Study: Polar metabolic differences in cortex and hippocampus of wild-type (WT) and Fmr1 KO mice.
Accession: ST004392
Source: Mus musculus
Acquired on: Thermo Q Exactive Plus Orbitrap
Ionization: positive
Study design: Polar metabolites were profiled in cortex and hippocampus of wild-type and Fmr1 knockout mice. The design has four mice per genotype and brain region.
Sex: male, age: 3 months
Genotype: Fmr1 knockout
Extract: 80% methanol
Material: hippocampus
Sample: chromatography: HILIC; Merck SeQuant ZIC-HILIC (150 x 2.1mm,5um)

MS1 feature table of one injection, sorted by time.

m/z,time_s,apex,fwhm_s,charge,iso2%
96.045,380,1.5e5,56,-,-
162.112,380,1.3e5,36,-,-
196.097,380,9.6e4,20,-,-
889.034,380,7.0e4,7,-,-
130.123,380,5.9e4,20,-,-
145.134,380,5.8e4,16,-,-
172.133,380,5.7e4,49,-,-
115.123,382,5.3e5,74,-,-
111.056,382,5.2e5,19,-,-
778.281,382,3.1e5,32,-,-
352.124,382,7.1e4,16,-,-
766.517,382,6.4e4,15,-,-
120.066,382,5.6e4,25,-,-
95.086,383,7.7e4,69,-,-
256.263,383,6.8e4,62,-,-
222.112,383,4.9e4,15,-,-
338.341,383,4.5e4,13,-,-
187.108,385,2.2e5,33,-,-
288.203,385,2.0e5,26,-,-
732.619,385,1.7e5,12,-,-
260.197,385,6.5e4,22,-,-
146.027,385,4.7e4,7,-,-
267.059,386,3.1e5,17,-,-
74.024,386,1.7e5,17,-,-
194.048,386,1.6e5,46,-,-
310.176,386,1.3e5,35,-,-
787.166,386,7.8e4,28,-,-
163.075,386,3.9e4,10,-,-
246.094,388,3.2e5,25,-,-
198.124,388,1.4e5,23,-,-
225.116,388,8.3e4,26,-,-
262.069,388,6.7e4,23,-,-
124.041,388,6.3e4,43,-,-
178.107,388,5.3e4,15,-,-
203.103,388,4.8e4,7,-,-
119.086,389,5.4e5,39,-,-
129.102,389,4.6e5,38,-,-
217.155,389,2.3e5,20,-,-
217.068,389,2.2e5,17,-,-
176.128,389,1.7e5,29,-,-
